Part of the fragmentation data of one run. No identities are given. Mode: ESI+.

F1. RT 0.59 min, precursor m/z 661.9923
++++ (> 50 %): 659.9863 | ++ (4–15 %): 624.0110, 622.0272, 621.2202, 609.4575, 582.0170, 568.8284, 558.5168, 556.8997, 532.4480, 513.6843, 497.1870, 470.3156, 467.2189, 460.8839, 456.7664, 423.1016, 411.9742, 393.9725, 331.8480, 329.9765, 326.9944, 285.9489, 269.9435, 123.9949

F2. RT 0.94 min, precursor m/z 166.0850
++++ (> 50 %): 166.0835, 120.0792 | ++ (4–15 %): 149.0568, 143.0323, 142.9642, 136.9519, 125.9868, 124.0833, 121.0839, 119.9742, 107.0465

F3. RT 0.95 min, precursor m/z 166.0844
++++ (> 50 %): 166.0860, 120.0793 | ++ (4–15 %): 139.9855, 125.9866, 124.0850, 121.0789, 108.0456, 84.9599 | + (≤ 4 %): 163.0465, 149.0569, 119.9598, 107.0437, 84.0573

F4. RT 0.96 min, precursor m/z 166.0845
++++ (> 50 %): 166.0847, 120.0794 | ++ (4–15 %): 142.9641, 125.9841, 121.0825, 103.0527, 84.9582 | + (≤ 4 %): 136.9527, 125.0935, 119.0599, 102.9700

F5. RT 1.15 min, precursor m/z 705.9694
++++ (> 50 %): 705.9764, 644.0118 | +++ (15–50 %): 645.0137 | ++ (4–15 %): 685.9721, 661.6787, 650.0132, 645.9581, 630.8918, 625.9521, 622.0098, 620.9979, 620.1853, 601.9988, 581.3981, 540.1436, 539.1368, 537.9863, 524.8191, 497.9918, 477.9462, 435.9933, 422.8470, 393.9646, 348.9372, 333.9205, 309.9564, 234.8432, 208.9589

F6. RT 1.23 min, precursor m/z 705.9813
++++ (> 50 %): 705.9714, 644.0142 | +++ (15–50 %): 645.0334 | ++ (4–15 %): 694.4451, 663.9540, 659.9295, 658.0004, 652.7897, 643.9354, 634.4532, 623.8776, 607.8955, 573.2424, 568.5305, 498.9904, 480.7055, 473.9971, 456.0132, 417.9584, 371.1033, 365.9805, 314.9462, 292.9331, 289.9427, 254.9243, 249.9612, 231.9046, 228.9691, 228.1124, 214.2022, 184.9674, 84.0764

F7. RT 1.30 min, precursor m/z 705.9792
++++ (> 50 %): 705.9822, 644.0088 | +++ (15–50 %): 645.0261, 622.0427 | ++ (4–15 %): 656.7350, 647.0099, 638.9997, 631.6540, 610.1331, 602.0287, 598.3566, 582.0342, 562.0167, 481.1874, 449.9669, 405.1169, 404.8683, 395.9710, 351.9576, 351.8589, 339.2169, 311.9981, 311.9505, 250.9737, 248.9124, 203.9761, 203.8864, 185.9007, 87.0887

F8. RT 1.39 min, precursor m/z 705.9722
++++ (> 50 %): 644.0148 | +++ (15–50 %): 645.0229, 602.0182 | ++ (4–15 %): 680.0193, 679.8695, 648.4197, 645.9354, 628.6401, 593.0016, 555.8998, 539.1439, 520.0157, 455.9911, 453.9478, 442.8008, 436.9619, 435.9883, 432.7892, 378.4371, 302.0061, 296.9346, 271.9244, 232.9193, 204.9726, 193.0415, 166.0093, 115.0322 | + (≤ 4 %): 646.0250, 570.9020, 519.0082, 394.9608, 394.0374

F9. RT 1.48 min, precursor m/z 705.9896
++++ (> 50 %): 644.0132 | +++ (15–50 %): 645.0217, 602.0288 | ++ (4–15 %): 697.9883, 679.9693, 648.4654, 645.5237, 643.9080, 607.1412, 604.8649, 579.9593, 455.9954, 265.9854, 248.9790, 167.0551, 87.0976, 80.9461 | + (≤ 4 %): 693.6713, 658.7399, 658.7048, 632.8203, 557.9655, 554.9416, 521.9943, 517.9505, 498.9567, 367.6590, 353.9191, 224.9148

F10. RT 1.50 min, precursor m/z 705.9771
++++ (> 50 %): 705.9811, 644.0071 | +++ (15–50 %): 603.8665, 602.0263 | ++ (4–15 %): 685.9669, 667.8162, 660.1381, 645.0449, 645.0029, 643.9114, 633.1584, 622.0291, 621.9796, 615.0049, 603.0210, 595.6693, 542.0186, 541.0189, 540.0058, 527.0997, 516.8108, 511.9519, 481.7851, 432.8043, 393.9462, 392.3379, 379.0276, 371.9701, 243.9413, 212.9146, 191.9636, 186.9578, 130.9886

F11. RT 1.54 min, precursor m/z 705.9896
++++ (> 50 %): 705.9814, 644.0078 | +++ (15–50 %): 645.0115, 602.0174 | ++ (4–15 %): 685.9486, 667.2228, 662.6281, 646.0500, 646.0050, 641.2705, 622.0234, 619.7380, 603.6599, 601.9265, 586.0745, 562.3828, 557.3112, 544.7557, 539.1569, 535.9604, 533.2905, 518.9891, 502.0119, 460.9911, 432.9781, 368.3522, 351.9547, 313.9549, 289.9442, 274.9329, 198.0353

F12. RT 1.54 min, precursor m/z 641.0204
++++ (> 50 %): 602.0259, 433.8674, 286.9338 | +++ (15–50 %): 603.0094, 583.9211, 576.9503, 496.7310, 477.1232, 435.9894, 416.0211, 377.8662, 364.4016, 221.0981, 212.9436

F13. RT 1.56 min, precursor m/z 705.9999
++++ (> 50 %): 644.0089 | +++ (15–50 %): 645.0161 | ++ (4–15 %): 704.0295, 685.9772, 644.9727, 603.9056, 602.9590, 602.0258, 589.9383, 573.1399, 547.9102, 546.9252, 539.1878, 518.9961, 517.9944, 504.9356, 482.7658, 479.1707, 478.9950, 414.8050, 306.9412, 288.9270, 227.9221, 84.9579, 84.0799 | + (≤ 4 %): 694.9657, 658.7342, 616.7778, 616.4313, 471.8451

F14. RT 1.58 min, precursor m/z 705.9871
++++ (> 50 %): 705.9822, 644.0114 | +++ (15–50 %): 645.0151, 602.0198, 579.8834 | ++ (4–15 %): 686.0130, 659.9626, 650.7618, 647.0247, 646.0974, 646.0174, 626.7596, 621.9987, 613.1443, 603.0255, 601.8940, 591.9460, 571.9689, 540.0029, 531.9585, 518.0263, 393.9646, 391.8880, 290.0068, 247.9254, 212.9079, 84.9081, 84.0559, 83.0168

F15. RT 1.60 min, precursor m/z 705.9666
++++ (> 50 %): 644.0128 | +++ (15–50 %): 645.0185 | ++ (4–15 %): 678.9496, 649.1420, 646.0471, 646.0098, 644.9787, 638.9360, 622.0050, 604.0214, 602.0290, 584.6060, 582.3257, 580.4980, 573.7763, 565.8163, 557.8235, 490.8084, 467.6787, 448.9095, 418.9572, 393.9636, 384.8981, 307.9430, 186.9630, 84.9077

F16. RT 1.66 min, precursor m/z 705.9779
++++ (> 50 %): 705.9755, 644.0151 | +++ (15–50 %): 645.0060, 602.0208 | ++ (4–15 %): 689.9869, 686.9720, 650.7249, 646.0115, 615.3948, 603.0751, 603.0086, 561.9884, 539.1584, 518.0039, 515.9225, 497.9472, 494.8094, 455.0083, 436.7170, 421.0830, 394.9695, 284.9888, 254.9227, 252.9241, 183.9949, 84.9576

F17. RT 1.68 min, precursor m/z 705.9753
++++ (> 50 %): 644.0075 | +++ (15–50 %): 705.9849, 645.0351, 602.0224 | ++ (4–15 %): 703.9694, 685.9728, 665.9664, 665.1395, 644.9097, 644.0738, 637.9865, 622.0308, 617.9838, 602.8464, 587.9442, 577.7805, 576.7821, 554.0162, 543.4128, 540.0045, 539.1672, 493.0729, 476.0012, 389.8300, 375.0003, 374.4608, 350.9059, 334.3863, 333.9480, 331.9488, 318.9517, 274.9269, 260.9321, 254.9356, 84.9575, 80.9421

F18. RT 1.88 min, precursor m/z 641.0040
++++ (> 50 %): 641.0033 | +++ (15–50 %): 594.0616, 523.1927, 489.8086, 470.8905, 446.0429, 429.8989, 393.9813, 375.0321, 373.9652, 361.8246, 339.9589, 322.9468, 300.0988, 241.0309, 228.9047, 206.9672, 203.0850

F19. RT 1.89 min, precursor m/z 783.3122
++++ (> 50 %): 221.0994 | +++ (15–50 %): 383.1538, 143.0677 | ++ (4–15 %): 713.9789, 638.8374, 622.0227, 620.9208, 607.9034, 607.6942, 558.8100, 548.9136, 544.9263, 489.9970, 474.7032, 458.9005, 446.9134, 384.1666, 373.9576, 365.0273, 326.1122, 325.1174, 222.1117, 204.0882, 203.0891, 185.0750, 159.0580, 145.0475, 144.0735, 123.0722, 97.0289, 85.0296

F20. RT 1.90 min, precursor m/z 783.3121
++++ (> 50 %): 221.1005, 143.0676 | +++ (15–50 %): 384.1558, 383.1625, 203.0912 | ++ (4–15 %): 768.8226, 765.2927, 747.5005, 680.4613, 659.2325, 650.9017, 622.0447, 620.4736, 603.2580, 598.0421, 590.9326, 483.9833, 441.2085, 374.9246, 372.9877, 370.0859, 362.0878, 356.9597, 356.0263, 344.9408, 334.9585, 305.1308, 223.1062, 185.0740, 167.0355, 159.1415, 157.0742, 117.0585, 97.0241, 87.0450, 85.0229

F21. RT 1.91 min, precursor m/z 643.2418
++++ (> 50 %): 643.2439 | +++ (15–50 %): 641.0006, 602.0317, 547.1353, 395.0362, 330.1034 | ++ (4–15 %): 590.9208, 577.9578, 541.9584, 540.0256, 537.9062, 518.0004, 502.0262, 457.9828, 435.9580, 423.1198, 395.1179, 358.8070, 331.1081, 324.2275, 321.1065, 286.9762, 267.9434, 267.1382, 232.9248, 223.1081, 186.9587

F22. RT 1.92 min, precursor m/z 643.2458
++++ (> 50 %): 643.2496, 602.0426 | +++ (15–50 %): 641.5023, 641.0098, 622.0583, 583.0443, 576.6036, 568.1085, 556.2100, 521.9882, 518.9924, 411.1408, 397.7067, 383.9292, 368.0244, 330.0984, 193.0437, 143.0633 | ++ (4–15 %): 622.9059, 583.2139, 536.7996, 517.9429, 512.0606, 295.9319, 277.8842, 253.9141, 248.9825, 144.8945

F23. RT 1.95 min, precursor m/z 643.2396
++++ (> 50 %): 643.2446 | +++ (15–50 %): 602.0137, 563.0126, 330.1029 | ++ (4–15 %): 641.4907, 641.0053, 640.7336, 640.2288, 633.0195, 625.2265, 621.0306, 620.6575, 571.0709, 565.5296, 553.7806, 539.9849, 438.0859, 423.1415, 377.1618, 360.8451, 331.1078, 329.9541, 313.0697, 300.1071, 299.0260, 290.0166, 287.9442, 271.0592, 259.9301, 258.9428, 254.8861, 252.9288, 241.0433, 221.1018, 205.0370, 97.0262

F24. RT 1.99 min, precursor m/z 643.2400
++++ (> 50 %): 643.2448, 330.1063 | ++ (4–15 %): 602.0169, 539.1593, 423.1474, 249.0872, 240.0711, 201.0079, 148.0340, 125.0406 | + (≤ 4 %): 641.2297, 641.0055, 640.7291, 640.2181, 626.2281, 584.2327, 582.0336, 562.0136, 542.7190, 527.8019, 508.0588, 479.3858, 452.7878, 436.0063, 435.9720, 379.1683, 363.1482, 329.0903, 300.8383, 299.7903, 248.9173, 244.9602, 241.0773, 241.0359, 201.0570, 201.0403

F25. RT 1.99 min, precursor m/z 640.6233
++++ (> 50 %): 330.1098, 143.0684 | +++ (15–50 %): 625.2184, 583.2388, 463.1790, 423.1417, 244.9189, 203.0875, 167.0584, 111.0408 | ++ (4–15 %): 637.9945, 622.2481, 621.0316, 618.9705, 603.0369, 602.0165, 587.5328, 540.9799, 453.9883, 450.4173, 389.1392, 377.1151, 321.1010, 311.0449, 300.1052, 270.9955, 265.1379, 248.9125, 221.0920, 220.9659, 190.9649, 185.0761, 148.0428, 125.9877, 117.0557, 97.0248

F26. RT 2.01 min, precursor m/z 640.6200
++++ (> 50 %): 330.1060 | +++ (15–50 %): 221.0995, 143.0661 | ++ (4–15 %): 625.2366, 602.0318, 596.7490, 583.2518, 583.2106, 535.1323, 530.0785, 495.0718, 481.1819, 433.1729, 423.2228, 403.8109, 376.7355, 355.9529, 338.9403, 332.1074, 332.0217, 331.1092, 321.1010, 300.1013, 263.9439, 259.0536, 229.0747, 228.9237, 222.0903, 220.0582, 218.9077, 206.9745, 203.0871, 195.0547, 159.0317, 103.0361, 97.0277

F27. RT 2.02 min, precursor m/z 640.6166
++++ (> 50 %): 330.1096, 143.0673 | +++ (15–50 %): 625.2415, 602.0242, 321.0988, 221.1003, 185.0840, 145.0523 | ++ (4–15 %): 582.9973, 545.5449, 523.2062, 509.0309, 460.2868, 453.8145, 441.1891, 421.1278, 414.7793, 343.0658, 331.1106, 330.2416, 327.0739, 324.9139, 315.0487, 300.0932, 285.0898, 259.0431, 258.0862, 240.0733, 222.1061, 217.0420, 203.0924, 199.0500, 181.0540, 142.8249, 117.0565, 85.0277

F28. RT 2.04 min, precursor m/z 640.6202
++++ (> 50 %): 330.1079 | +++ (15–50 %): 602.0165, 423.1612, 331.1065, 321.0982, 231.0681, 203.0905, 143.0671, 117.0540 | ++ (4–15 %): 625.2496, 625.2110, 622.2751, 562.0153, 527.1532, 499.7285, 383.1501, 371.9806, 364.0021, 339.1057, 334.7971, 322.1383, 312.0908, 307.9967, 300.0956, 270.9237, 259.0489, 227.0906, 221.1044, 209.0875, 166.0545, 155.0739, 154.9991, 117.0090, 97.0303, 87.0401, 85.0273

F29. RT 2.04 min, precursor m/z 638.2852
++++ (> 50 %): 330.1068 | +++ (15–50 %): 240.0731, 203.0887, 185.0755, 143.0674 | ++ (4–15 %): 625.2295, 601.9967, 557.1911, 535.2708, 469.9344, 457.5409, 395.2569, 370.9623, 363.1305, 350.9189, 331.0992, 330.0115, 322.0956, 321.0984, 300.1060, 291.0908, 277.0583, 275.0826, 258.0571, 251.9346, 222.9538, 222.1017, 221.0997, 182.1786, 179.0493, 173.0766, 171.0007, 157.0173, 127.0361, 117.0504, 112.9955

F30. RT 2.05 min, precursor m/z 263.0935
++++ (> 50 %): 263.0941 | ++ (4–15 %): 261.1813, 261.1266, 238.8648, 233.0884, 232.0727, 205.0793, 199.0755, 198.0832, 196.9465, 196.0072, 190.0428, 174.9880, 174.0892, 149.0682, 145.0248, 134.0932, 122.0686

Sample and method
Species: Homo sapiens
Instrument: maXis impact HD
Sample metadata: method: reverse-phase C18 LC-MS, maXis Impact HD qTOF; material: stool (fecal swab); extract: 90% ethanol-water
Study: American Gut Phase 1 - Metabolomics
Keywords: human, stool, fecal, metabolome
